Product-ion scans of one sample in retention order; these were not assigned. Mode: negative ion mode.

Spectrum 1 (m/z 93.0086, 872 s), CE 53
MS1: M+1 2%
83.9589|100%

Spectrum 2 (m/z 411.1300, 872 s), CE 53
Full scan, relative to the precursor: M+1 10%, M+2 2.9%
50.9500|4%;70.9401|4%;78.9595|100%;168.0450|5%;264.1304|5%

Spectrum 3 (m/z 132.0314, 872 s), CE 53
67.9695|52%;74.9101|67%;88.0410|100%;91.9916|87%;100.0126|61%;115.0046|75%

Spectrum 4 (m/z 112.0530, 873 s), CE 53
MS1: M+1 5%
63.7976|3%;66.0923|3%;68.9959|100%;85.3325|3%;94.9469|3%

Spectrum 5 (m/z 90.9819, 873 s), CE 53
63.1167|100%;85.1870|96%

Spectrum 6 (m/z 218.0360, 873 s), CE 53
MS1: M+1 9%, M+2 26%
62.2961|20%;71.6755|21%;74.8227|18%;78.9595|100%;107.2346|23%;110.5405|20%;180.2139|25%;185.3216|22%;207.4960|21%;210.3313|21%

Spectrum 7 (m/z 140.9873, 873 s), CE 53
58.0750|41%;67.3086|41%;91.9908|100%;98.8969|45%;125.1710|50%

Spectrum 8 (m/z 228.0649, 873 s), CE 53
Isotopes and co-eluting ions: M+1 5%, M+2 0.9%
57.9873|16%;68.9959|100%;69.9992|23%;78.9595|28%;80.9638|20%;91.9900|33%;113.9903|17%;181.8538|21%;196.0015|17%

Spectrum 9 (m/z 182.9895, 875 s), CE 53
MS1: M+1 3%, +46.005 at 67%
68.9959|100%;112.9871|22%

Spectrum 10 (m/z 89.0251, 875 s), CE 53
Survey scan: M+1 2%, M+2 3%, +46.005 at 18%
50.0926|2%;53.4011|1%;57.4672|1%;63.1543|2%;71.0142|2%;71.8526|2%;87.0093|2%;89.0252|100%

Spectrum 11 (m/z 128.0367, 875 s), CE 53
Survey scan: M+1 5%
56.9847|8%;57.9843|9%;98.9765|9%;128.0368|100%

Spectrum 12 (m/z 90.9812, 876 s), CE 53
50.6318|70%;57.7853|75%;59.1329|79%;65.8134|81%;69.1168|89%;86.7222|100%

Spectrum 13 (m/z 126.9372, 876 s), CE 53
62.2700|30%;82.9468|100%;91.1544|33%;97.6514|34%

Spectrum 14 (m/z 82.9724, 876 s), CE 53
57.6492|100%

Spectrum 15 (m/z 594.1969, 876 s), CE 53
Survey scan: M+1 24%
78.9594|100%;79.0313|9%;509.2214|9%;527.9133|9%

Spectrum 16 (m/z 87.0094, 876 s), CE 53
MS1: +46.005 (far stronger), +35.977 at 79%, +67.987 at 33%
63.8592|100%;79.7090|88%;83.5391|100%

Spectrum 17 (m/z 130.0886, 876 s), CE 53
52.8903|48%;56.6236|51%;63.2477|45%;80.4863|44%;88.0412|100%;91.9917|53%;94.7233|60%;94.7769|48%;127.7291|52%

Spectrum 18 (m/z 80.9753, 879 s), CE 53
59.4221|100%

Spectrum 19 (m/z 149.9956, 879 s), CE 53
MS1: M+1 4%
74.4554|81%;93.3035|97%;124.6221|100%;141.3904|93%

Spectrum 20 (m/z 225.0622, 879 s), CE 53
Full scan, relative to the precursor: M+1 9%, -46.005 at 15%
62.0745|59%;91.9894|100%;101.7935|60%;135.7108|70%;140.3299|80%;155.3846|74%;209.6092|77%

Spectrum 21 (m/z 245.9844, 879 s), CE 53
61.9883|100%;65.0935|6%;77.9979|6%;91.9922|7%

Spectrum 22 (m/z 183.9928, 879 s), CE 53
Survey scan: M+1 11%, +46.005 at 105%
50.1977|15%;68.9958|100%;69.9993|60%;97.5776|18%;141.5262|18%;146.3996|18%;161.7164|20%;168.4638|20%;179.3979|17%;180.6998|19%

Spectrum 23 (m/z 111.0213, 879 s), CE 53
52.4159|45%;55.5684|46%;57.3140|39%;59.8347|44%;60.1019|39%;66.9608|46%;78.4169|48%;78.9595|92%;92.3902|47%;111.0213|100%

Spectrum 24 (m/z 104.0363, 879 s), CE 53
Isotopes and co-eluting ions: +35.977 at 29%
53.5215|38%;54.0953|34%;72.0093|70%;74.0251|100%;86.7135|47%;104.0369|48%

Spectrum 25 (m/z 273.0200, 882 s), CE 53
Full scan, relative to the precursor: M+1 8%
68.9960|100%;76.0583|20%;82.8753|21%;89.0252|28%;101.9593|21%;153.0438|26%;190.9580|24%

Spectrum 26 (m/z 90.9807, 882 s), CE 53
51.8134|86%;59.4221|87%;60.9406|83%;68.2175|100%;70.4303|96%;87.4922|93%

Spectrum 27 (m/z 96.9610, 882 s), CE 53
65.0737|4%;78.9595|96%;79.9578|46%;96.9612|100%

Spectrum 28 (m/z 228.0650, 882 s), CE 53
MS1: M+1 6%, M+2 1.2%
68.9960|100%;69.9994|30%;78.9597|10%;80.9638|20%;91.9893|11%;112.9872|12%;113.9906|18%

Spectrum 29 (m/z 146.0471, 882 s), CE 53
68.9314|100%;68.9606|87%;90.1482|83%;116.3437|85%;142.4552|90%

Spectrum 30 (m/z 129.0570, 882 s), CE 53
50.7331|44%;57.2125|59%;59.8301|55%;84.9439|100%;109.8683|67%;120.2539|60%;124.2042|64%

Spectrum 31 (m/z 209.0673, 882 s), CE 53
52.0876|72%;55.7728|75%;71.7082|87%;105.5140|76%;115.1836|82%;128.1109|100%;136.9432|89%

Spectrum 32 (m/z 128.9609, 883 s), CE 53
71.9989|35%;78.9395|34%;84.9438|100%;87.0822|42%;91.9906|54%

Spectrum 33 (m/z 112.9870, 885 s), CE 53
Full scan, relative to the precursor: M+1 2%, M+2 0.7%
68.9959|100%;112.9875|2%

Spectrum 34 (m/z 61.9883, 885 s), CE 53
61.9884|100%

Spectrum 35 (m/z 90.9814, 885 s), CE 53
65.4392|94%;71.5027|97%;82.8919|100%

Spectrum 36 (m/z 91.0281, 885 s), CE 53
51.4655|95%;69.2885|93%;78.3475|92%;79.9764|99%;83.4357|100%;86.7355|91%

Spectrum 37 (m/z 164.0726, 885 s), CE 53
52.2826|78%;52.3008|85%;55.1414|89%;67.6054|91%;70.1725|82%;75.7066|94%;97.9376|96%;151.2434|100%

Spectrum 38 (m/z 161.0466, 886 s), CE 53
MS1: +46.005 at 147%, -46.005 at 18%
53.9507|80%;73.0301|89%;82.8992|81%;83.9630|87%;147.9407|100%

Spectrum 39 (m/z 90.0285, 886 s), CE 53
50.4850|41%;60.0346|61%;65.7056|47%;71.1300|48%;75.5318|53%;75.6615|44%;80.4857|54%;90.0287|100%

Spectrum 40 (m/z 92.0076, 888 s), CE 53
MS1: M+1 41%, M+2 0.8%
52.2731|90%;56.9959|95%;58.7107|89%;69.3394|100%;78.5298|99%;79.8065|100%

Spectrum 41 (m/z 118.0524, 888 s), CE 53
72.0092|64%;74.0251|100%;91.9900|33%;118.0526|35%

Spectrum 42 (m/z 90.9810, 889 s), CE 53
53.2282|87%;65.2163|100%;86.7310|100%

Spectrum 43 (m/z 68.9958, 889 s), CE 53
50.3411|73%;51.7368|100%;63.5648|93%

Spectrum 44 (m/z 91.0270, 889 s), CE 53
50.1876|100%;60.0728|90%;70.3832|94%;74.3578|95%

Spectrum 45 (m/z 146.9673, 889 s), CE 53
61.9884|100%;67.4022|9%;91.9908|12%;109.4864|11%;138.7773|11%

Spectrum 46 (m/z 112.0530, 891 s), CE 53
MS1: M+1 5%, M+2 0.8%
50.9118|1%;68.0014|1%;91.9927|3%;112.0531|100%

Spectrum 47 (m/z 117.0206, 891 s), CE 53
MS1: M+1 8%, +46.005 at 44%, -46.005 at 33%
73.0297|100%;86.8662|13%;91.9918|15%;117.0207|23%

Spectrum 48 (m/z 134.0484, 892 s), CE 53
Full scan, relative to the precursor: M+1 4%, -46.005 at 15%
57.0721|16%;72.0175|21%;91.9926|36%;107.0378|53%;134.0490|100%

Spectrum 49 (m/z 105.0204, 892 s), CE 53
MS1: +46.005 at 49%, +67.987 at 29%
59.0139|100%;77.0163|16%;91.9908|35%;101.9858|15%

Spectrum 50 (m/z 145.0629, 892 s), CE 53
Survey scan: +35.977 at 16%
62.8720|28%;68.6654|25%;73.1391|25%;91.9909|100%

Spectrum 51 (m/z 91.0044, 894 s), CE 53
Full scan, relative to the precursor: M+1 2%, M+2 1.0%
50.0429|65%;50.9212|79%;64.9904|95%;67.0782|91%;68.9524|73%;69.9751|82%;82.0470|100%;82.9491|79%;86.9853|83%;87.9226|78%

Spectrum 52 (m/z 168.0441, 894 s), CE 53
52.6169|2%;59.8947|3%;71.3691|3%;78.9594|100%;105.6197|3%;107.6040|3%;159.2116|3%;162.6493|3%

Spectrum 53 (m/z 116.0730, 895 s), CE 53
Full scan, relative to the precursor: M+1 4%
50.8261|34%;54.3833|38%;67.5652|38%;81.6161|41%;83.3078|42%;96.5405|47%;116.0728|100%

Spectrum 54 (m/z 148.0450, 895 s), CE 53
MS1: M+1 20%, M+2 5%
55.2528|94%;61.6210|90%;87.4799|95%;96.5504|100%

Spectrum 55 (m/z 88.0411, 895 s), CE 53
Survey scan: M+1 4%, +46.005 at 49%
51.2901|8%;57.7182|9%;61.8344|9%;62.2113|9%;67.2433|8%;88.0411|100%

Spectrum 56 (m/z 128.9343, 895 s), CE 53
65.6127|28%;68.8247|28%;70.4780|27%;72.7243|28%;78.2527|29%;84.9440|100%;109.6619|36%;121.6968|32%

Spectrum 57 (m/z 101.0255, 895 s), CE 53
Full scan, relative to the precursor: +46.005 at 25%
59.0141|39%;60.0618|38%;65.9826|33%;91.9912|100%

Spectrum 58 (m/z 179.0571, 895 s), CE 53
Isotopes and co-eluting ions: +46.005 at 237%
59.2047|81%;66.4871|85%;71.3829|98%;111.0016|100%

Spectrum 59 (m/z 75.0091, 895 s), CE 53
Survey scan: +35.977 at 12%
51.8268|11%;52.3068|12%;53.4945|11%;54.3311|11%;54.8258|11%;60.7952|12%;75.0092|100%

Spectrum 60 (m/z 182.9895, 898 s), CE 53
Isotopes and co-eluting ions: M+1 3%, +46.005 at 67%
68.9958|100%;112.9871|25%

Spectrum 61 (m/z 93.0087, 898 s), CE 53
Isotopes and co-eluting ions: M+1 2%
51.9591|52%;64.0461|57%;69.9979|59%;93.0105|100%

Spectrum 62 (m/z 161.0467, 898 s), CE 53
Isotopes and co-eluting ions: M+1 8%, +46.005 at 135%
59.9643|41%;76.9294|47%;91.9890|97%;91.9949|100%

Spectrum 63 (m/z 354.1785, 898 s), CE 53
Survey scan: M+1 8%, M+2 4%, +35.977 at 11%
81.0463|66%;91.9905|100%;136.8444|68%;301.1504|69%;354.1790|87%

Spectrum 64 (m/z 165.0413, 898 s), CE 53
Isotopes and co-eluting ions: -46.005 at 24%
71.8391|26%;96.9611|100%;122.0370|32%;151.7898|26%

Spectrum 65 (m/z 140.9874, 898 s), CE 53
57.3559|71%;57.4987|69%;58.3716|83%;70.8005|94%;86.7173|100%;95.0770|80%;117.4357|86%

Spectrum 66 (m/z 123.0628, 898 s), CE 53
54.9881|27%;56.3318|22%;64.5071|25%;66.3414|23%;77.9075|26%;91.9901|100%;92.5302|28%;103.4112|28%;103.7111|27%

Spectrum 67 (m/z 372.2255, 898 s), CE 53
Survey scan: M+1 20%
67.4900|75%;72.0773|73%;78.2690|89%;85.1886|86%;91.9906|100%;98.7925|79%;135.2817|82%;166.3537|79%;215.6822|95%

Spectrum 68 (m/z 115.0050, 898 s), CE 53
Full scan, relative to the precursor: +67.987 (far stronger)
50.4506|67%;51.0052|70%;56.6693|78%;59.3228|82%;59.4355|86%;71.0144|100%;74.2472|85%;103.9935|80%

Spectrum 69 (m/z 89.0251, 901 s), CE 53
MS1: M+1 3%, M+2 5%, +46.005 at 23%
71.0140|2%;80.0639|2%;84.0086|2%;87.0096|2%;89.0251|100%

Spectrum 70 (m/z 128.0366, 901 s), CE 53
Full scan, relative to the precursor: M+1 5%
65.2638|7%;72.3135|8%;81.1487|9%;86.5084|9%;91.9910|15%;128.0368|100%

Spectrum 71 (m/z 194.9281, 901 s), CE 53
79.9578|15%;96.9612|100%

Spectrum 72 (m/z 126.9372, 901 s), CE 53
55.8646|13%;57.9573|14%;59.3167|13%;62.4059|16%;82.9466|100%;100.0451|15%

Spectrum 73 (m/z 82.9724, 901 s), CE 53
73.1085|89%;73.3521|82%;74.4089|100%;76.7475|88%

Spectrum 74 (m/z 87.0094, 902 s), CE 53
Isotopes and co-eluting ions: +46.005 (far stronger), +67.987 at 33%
75.8758|65%;87.0094|100%

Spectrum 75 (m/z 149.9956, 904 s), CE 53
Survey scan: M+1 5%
52.3918|83%;72.4784|99%;81.2281|100%;84.4999|100%;85.4587|88%;116.0975|97%

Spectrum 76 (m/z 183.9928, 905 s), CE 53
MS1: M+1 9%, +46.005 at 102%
68.9959|100%;69.9994|36%;91.9902|29%;113.9902|31%;176.9308|16%

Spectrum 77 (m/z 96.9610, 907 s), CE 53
78.9594|2%;79.9578|36%;96.9611|100%

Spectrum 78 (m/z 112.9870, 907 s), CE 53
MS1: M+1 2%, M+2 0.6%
68.9959|100%;112.9872|3%

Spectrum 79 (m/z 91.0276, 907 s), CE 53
50.9738|71%;54.0476|82%;64.9784|100%;81.0288|81%

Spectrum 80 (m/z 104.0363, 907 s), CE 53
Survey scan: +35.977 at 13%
70.9281|21%;72.0096|38%;74.0254|100%;91.9886|29%;104.0367|50%

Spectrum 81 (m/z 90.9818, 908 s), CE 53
63.6124|100%

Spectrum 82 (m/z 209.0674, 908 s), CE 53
52.9970|77%;75.9099|100%;100.0154|100%;185.1706|99%

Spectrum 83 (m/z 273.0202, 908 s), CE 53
68.9959|100%;131.8250|25%;136.9129|26%;138.0027|25%;163.9166|28%;203.0159|24%

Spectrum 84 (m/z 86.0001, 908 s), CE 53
51.4191|25%;62.2684|22%;76.4517|31%;86.0004|100%

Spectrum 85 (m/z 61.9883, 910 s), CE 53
61.9884|100%

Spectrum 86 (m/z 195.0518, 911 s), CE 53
59.0138|2%;75.0092|6%;79.9577|16%;96.9611|100%;195.0521|5%

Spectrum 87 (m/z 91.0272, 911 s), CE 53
53.4314|77%;62.6078|90%;77.9589|100%

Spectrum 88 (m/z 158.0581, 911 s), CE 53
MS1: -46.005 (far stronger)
61.9882|71%;74.0349|11%;112.0531|100%;117.1468|13%

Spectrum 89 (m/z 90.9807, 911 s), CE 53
60.0552|100%;64.0605|84%;69.0649|90%;78.0313|92%

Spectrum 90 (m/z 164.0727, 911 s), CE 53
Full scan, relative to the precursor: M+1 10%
54.0580|62%;61.3649|63%;90.4788|100%;160.6888|75%;164.0729|88%

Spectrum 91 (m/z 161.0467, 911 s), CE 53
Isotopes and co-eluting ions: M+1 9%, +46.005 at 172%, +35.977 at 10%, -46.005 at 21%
54.2617|50%;58.8211|50%;73.0959|61%;77.9138|54%;85.2530|62%;91.9900|100%;122.4197|69%;129.5099|70%

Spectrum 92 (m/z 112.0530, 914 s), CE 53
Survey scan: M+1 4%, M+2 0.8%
91.9914|4%;112.0532|100%

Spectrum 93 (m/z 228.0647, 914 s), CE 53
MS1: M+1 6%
55.7441|4%;59.1385|4%;63.6450|4%;75.9658|4%;78.9594|100%;139.4522|4%;168.0443|9%

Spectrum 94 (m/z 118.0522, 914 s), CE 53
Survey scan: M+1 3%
72.0095|47%;74.0249|100%;103.0632|14%;118.0526|34%

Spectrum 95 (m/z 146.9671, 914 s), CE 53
52.0733|2%;61.9884|100%;71.8014|3%;83.5269|3%;91.9903|3%;101.2985|3%;114.5354|3%;139.6472|3%

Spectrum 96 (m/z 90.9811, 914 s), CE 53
52.4724|72%;53.2022|66%;76.8655|88%;79.8077|100%

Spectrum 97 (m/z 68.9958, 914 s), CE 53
52.6560|83%;55.9765|97%;57.1342|100%;58.8819|92%;61.2470|97%;64.8793|94%

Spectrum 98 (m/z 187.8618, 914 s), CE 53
61.9885|100%;91.9933|22%;141.8699|54%;159.8801|52%

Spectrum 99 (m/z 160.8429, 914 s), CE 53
52.0413|29%;80.8800|38%;85.9727|35%;160.8436|100%

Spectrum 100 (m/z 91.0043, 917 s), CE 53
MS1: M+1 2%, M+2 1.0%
54.2117|94%;59.1167|92%;64.0268|96%;86.7212|100%

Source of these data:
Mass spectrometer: Thermo Q Exactive Orbitrap
Run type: pooled QC
This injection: chromatography: HILIC; Merck SeQuant ZIC-HILIC (150 x 2.1 mm, 5 µm); sample source: Quality Control; material: Duodenum
Study: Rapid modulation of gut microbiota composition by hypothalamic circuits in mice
